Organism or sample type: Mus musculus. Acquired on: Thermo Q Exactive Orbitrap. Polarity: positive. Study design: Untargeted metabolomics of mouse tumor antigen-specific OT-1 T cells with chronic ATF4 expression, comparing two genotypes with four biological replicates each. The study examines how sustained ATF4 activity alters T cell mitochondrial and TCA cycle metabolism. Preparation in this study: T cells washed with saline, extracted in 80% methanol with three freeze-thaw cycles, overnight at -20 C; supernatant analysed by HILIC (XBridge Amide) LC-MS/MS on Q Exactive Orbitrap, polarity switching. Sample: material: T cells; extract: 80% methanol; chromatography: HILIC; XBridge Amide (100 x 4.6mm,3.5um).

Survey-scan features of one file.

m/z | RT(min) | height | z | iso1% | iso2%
503.0506 | 6.89 | 6.5e4 | - | - | -
815.0776 | 6.89 | 5.8e4 | - | - | -
603.0638 | 6.89 | 5.7e4 | - | - | -
495.0623 | 6.89 | 5.4e4 | - | - | -
447.0510 | 6.89 | 5.4e4 | - | - | -
213.0657 | 6.89 | 4.9e4 | - | - | -
79.6710 | 6.89 | 4.6e4 | - | - | -
389.0559 | 6.89 | 4.5e4 | - | - | -
715.1262 | 6.89 | 4.2e4 | - | - | -
827.0593 | 6.89 | 3.2e4 | - | - | -
212.1278 | 6.89 | 2.7e4 | - | - | -
552.0603 | 6.92 | 3.2e5 | - | - | -
553.0589 | 6.92 | 3.0e5 | - | - | -
875.0699 | 6.92 | 2.4e5 | - | - | -
161.0919 | 6.92 | 2.3e5 | - | - | -
230.1578 | 6.92 | 1.3e5 | - | - | -
870.0774 | 6.92 | 1.1e5 | - | - | -
229.1181 | 6.92 | 1.1e5 | - | - | -
227.1024 | 6.92 | 1.1e5 | - | - | -
263.1387 | 6.92 | 1.1e5 | - | - | -
257.1493 | 6.92 | 1.0e5 | - | - | -
219.1336 | 6.92 | 1.0e5 | - | - | -
731.9979 | 6.92 | 1.0e5 | - | - | -
233.1494 | 6.92 | 9.5e4 | - | - | -
418.5534 | 6.92 | 6.9e4 | - | - | -
197.0920 | 6.92 | 6.4e4 | - | - | -
201.1232 | 6.92 | 6.3e4 | - | - | -
201.0868 | 6.92 | 6.1e4 | - | - | -
729.9999 | 6.92 | 5.7e4 | - | - | -
167.0372 | 6.92 | 4.7e4 | - | - | -
208.0966 | 6.92 | 4.0e4 | - | - | -
223.1075 | 6.92 | 4.0e4 | - | - | -
148.0798 | 6.92 | 3.6e4 | - | - | -
154.0609 | 6.92 | 3.6e4 | - | - | -
342.2379 | 6.92 | 3.3e4 | - | - | -
259.1649 | 6.92 | 3.3e4 | - | - | -
312.1913 | 6.92 | 3.3e4 | - | - | -
250.1436 | 6.92 | 3.0e4 | - | - | -
265.1547 | 6.92 | 2.3e4 | - | - | -
116.0706 | 6.95 | 6.9e5 | - | - | -
189.1232 | 6.95 | 4.6e5 | - | - | -
144.0654 | 6.95 | 3.7e5 | 1 | 5 | -
171.0763 | 6.95 | 3.1e5 | - | - | -
215.1388 | 6.95 | 3.0e5 | - | - | -
234.1486 | 6.95 | 2.9e5 | 1 | 15 | -
231.1700 | 6.95 | 2.2e5 | - | - | -
257.1857 | 6.95 | 1.3e5 | - | - | -
158.0809 | 6.95 | 1.2e5 | - | - | -
160.0966 | 6.95 | 1.2e5 | - | - | -
113.0345 | 6.95 | 7.9e4 | - | - | -
152.0706 | 6.95 | 7.5e4 | - | - | -
241.1544 | 6.95 | 7.4e4 | - | - | -
209.1282 | 6.95 | 6.9e4 | - | - | -
239.1388 | 6.95 | 5.9e4 | - | - | -
215.1025 | 6.95 | 5.8e4 | - | - | -
286.1758 | 6.95 | 5.7e4 | - | - | -
271.1650 | 6.95 | 5.6e4 | - | - | -
227.0812 | 6.95 | 5.0e4 | - | - | -
164.0453 | 6.95 | 5.0e4 | - | - | -
314.2069 | 6.95 | 5.0e4 | - | - | -
166.0534 | 6.95 | 4.9e4 | - | - | -
138.0546 | 6.95 | 4.8e4 | - | - | -
222.1234 | 6.95 | 4.3e4 | - | - | -
152.1182 | 6.95 | 3.9e4 | - | - | -
284.1601 | 6.95 | 3.7e4 | - | - | -
216.1227 | 6.95 | 3.6e4 | - | - | -
140.1067 | 6.95 | 3.4e4 | - | - | -
192.0765 | 6.95 | 3.1e4 | - | - | -
156.0807 | 6.95 | 3.0e4 | - | - | -
126.0913 | 6.95 | 2.9e4 | - | - | -
168.0927 | 6.95 | 2.8e4 | - | - | -
269.1281 | 6.95 | 2.7e4 | - | - | -
154.0498 | 6.95 | 2.5e4 | - | - | -
269.1857 | 6.95 | 2.5e4 | - | - | -
124.0393 | 6.98 | 4.0e5 | 1 | 9 | -
203.1388 | 6.98 | 3.9e5 | 1 | 11 | -
174.1123 | 6.98 | 1.8e5 | - | - | -
127.0502 | 6.98 | 1.6e5 | - | - | -
175.1076 | 6.98 | 1.5e5 | - | - | -
154.0862 | 6.98 | 1.2e5 | - | - | -
182.0921 | 6.98 | 9.4e4 | - | - | -
178.0609 | 6.98 | 8.3e4 | - | - | -
181.0969 | 6.98 | 7.8e4 | - | - | -
217.1544 | 6.98 | 7.8e4 | - | - | -
166.0790 | 6.98 | 7.7e4 | - | - | -
110.0964 | 6.98 | 6.8e4 | - | - | -
225.1231 | 6.98 | 6.8e4 | - | - | -
196.1331 | 6.98 | 6.1e4 | - | - | -
161.1072 | 6.98 | 5.6e4 | - | - | -
231.1125 | 6.98 | 5.3e4 | - | - | -
166.0928 | 6.98 | 5.1e4 | - | - | -
180.0766 | 6.98 | 5.0e4 | - | - | -
243.1701 | 6.98 | 5.0e4 | - | - | -
153.0658 | 6.98 | 4.9e4 | - | - | -
237.1231 | 6.98 | 4.8e4 | - | - | -
192.1017 | 6.98 | 4.7e4 | - | - | -
261.1231 | 6.98 | 4.7e4 | - | - | -
114.0549 | 6.98 | 4.5e4 | - | - | -
144.9818 | 6.98 | 4.4e4 | - | - | -
146.0269 | 6.98 | 3.8e4 | - | - | -
279.1700 | 6.98 | 3.6e4 | - | - | -
228.1228 | 6.98 | 3.1e4 | - | - | -
178.1337 | 6.98 | 3.1e4 | - | - | -
184.0967 | 6.98 | 2.9e4 | - | - | -
134.0265 | 7.01 | 7.6e4 | - | - | -
137.1071 | 7.01 | 6.9e4 | - | - | -
217.1180 | 7.01 | 6.0e4 | - | - | -
191.1025 | 7.01 | 5.6e4 | - | - | -
185.1283 | 7.04 | 2.1e5 | - | - | -
141.9988 | 7.04 | 1.3e5 | - | - | -
246.1698 | 7.04 | 7.4e4 | - | - | -
200.1279 | 7.04 | 5.2e4 | - | - | -
358.2063 | 7.04 | 4.8e4 | - | - | -
115.1230 | 7.04 | 4.1e4 | - | - | -
247.1662 | 7.04 | 3.6e4 | - | - | -
130.1058 | 7.04 | 3.6e4 | - | - | -
195.9770 | 7.04 | 2.9e4 | - | - | -
216.0976 | 7.06 | 1.2e5 | - | - | -
112.0505 | 7.06 | 5.7e4 | - | - | -
314.1803 | 7.09 | 6.5e4 | - | - | -
237.1958 | 7.09 | 6.3e4 | - | - | -
160.1328 | 7.09 | 5.8e4 | - | - | -
104.0528 | 7.09 | 3.3e4 | - | - | -
105.0699 | 7.09 | 3.1e4 | - | - | -
198.1488 | 7.09 | 3.1e4 | - | - | -
257.2220 | 7.12 | 1.6e5 | - | - | -
299.2325 | 7.12 | 8.9e4 | - | - | -
271.2377 | 7.15 | 1.2e5 | - | - | -
203.1024 | 7.15 | 1.1e5 | - | - | -
253.1907 | 7.15 | 7.0e4 | - | - | -
329.2794 | 7.15 | 5.6e4 | - | - | -
353.1159 | 7.17 | 4.8e5 | 1 | 15 | -
335.1051 | 7.17 | 2.8e5 | - | - | -
172.0968 | 7.17 | 1.3e5 | - | - | -
379.8217 | 7.17 | 1.0e5 | 2 | 46 | -
359.3083 | 7.17 | 5.5e4 | - | - | -
137.0458 | 7.17 | 4.5e4 | - | - | -
340.2948 | 7.17 | 4.5e4 | - | - | -
391.0714 | 7.17 | 4.2e4 | - | - | -
308.2747 | 7.17 | 4.2e4 | - | - | -
206.1385 | 7.17 | 3.7e4 | - | - | -
187.1440 | 7.17 | 3.6e4 | - | - | -
182.1174 | 7.17 | 3.1e4 | - | - | -
283.2011 | 7.17 | 2.9e4 | - | - | -
156.0655 | 7.17 | 2.3e4 | - | - | -
150.9766 | 7.20 | 3.8e5 | - | - | -
166.9505 | 7.20 | 3.1e5 | - | - | -
322.7878 | 7.20 | 2.6e5 | 2 | 32 | -
132.0660 | 7.20 | 2.0e5 | - | - | -
270.1544 | 7.20 | 1.3e5 | - | - | -
178.1224 | 7.20 | 1.2e5 | - | - | -
269.2219 | 7.20 | 1.2e5 | - | - | -
132.0842 | 7.20 | 1.2e5 | - | - | -
372.8139 | 7.20 | 9.8e4 | - | - | -
186.1122 | 7.20 | 5.0e4 | - | - | -
214.1435 | 7.20 | 4.7e4 | - | - | -
228.1955 | 7.20 | 4.7e4 | - | - | -
132.1247 | 7.20 | 4.6e4 | - | - | -
168.9486 | 7.20 | 4.4e4 | - | - | -
152.9748 | 7.20 | 3.6e4 | - | - | -
183.1491 | 7.20 | 3.2e4 | - | - | -
118.0716 | 7.20 | 2.8e4 | - | - | -
188.0917 | 7.20 | 2.5e4 | - | - | -
135.0027 | 7.23 | 1.6e5 | - | - | -
118.0897 | 7.23 | 1.3e5 | - | - | -
275.1097 | 7.23 | 1.3e5 | - | - | -
291.0835 | 7.23 | 1.2e5 | - | - | -
174.1487 | 7.23 | 9.6e4 | - | - | -
216.1591 | 7.23 | 8.1e4 | - | - | -
289.1864 | 7.23 | 6.3e4 | - | - | -
166.0928 | 7.23 | 5.7e4 | - | - | -
311.2324 | 7.23 | 4.8e4 | - | - | -
231.1239 | 7.23 | 4.5e4 | - | - | -
166.0532 | 7.23 | 4.3e4 | - | - | -
169.0606 | 7.23 | 4.1e4 | - | - | -
210.1234 | 7.23 | 3.9e4 | - | - | -
300.2771 | 7.23 | 3.5e4 | - | - | -
99.0916 | 7.23 | 3.3e4 | - | - | -
188.1391 | 7.23 | 3.2e4 | - | - | -
170.0809 | 7.23 | 2.8e4 | - | - | -
130.1227 | 7.23 | 2.5e4 | - | - | -
255.2064 | 7.26 | 1.7e5 | - | - | -
190.1435 | 7.26 | 1.6e5 | - | - | -
242.0995 | 7.26 | 1.5e5 | - | - | -
359.7792 | 7.26 | 1.1e5 | - | - | -
302.2749 | 7.26 | 1.0e5 | - | - | -
167.0815 | 7.26 | 5.2e4 | - | - | -
123.0917 | 7.26 | 5.2e4 | - | - | -
285.1804 | 7.26 | 4.5e4 | - | - | -
154.8802 | 7.26 | 4.4e4 | - | - | -
126.0741 | 7.26 | 4.1e4 | - | - | -
241.1906 | 7.26 | 4.1e4 | - | - | -
296.3053 | 7.26 | 3.3e4 | - | - | -
184.1331 | 7.26 | 3.3e4 | - | - | -
373.3054 | 7.26 | 3.1e4 | - | - | -
220.1177 | 7.29 | 6.1e5 | 1 | 11 | 9
231.0837 | 7.29 | 2.4e5 | - | - | -
243.2063 | 7.29 | 1.7e5 | - | - | -
118.0818 | 7.29 | 1.4e5 | - | - | -
258.0735 | 7.29 | 1.2e5 | - | - | -
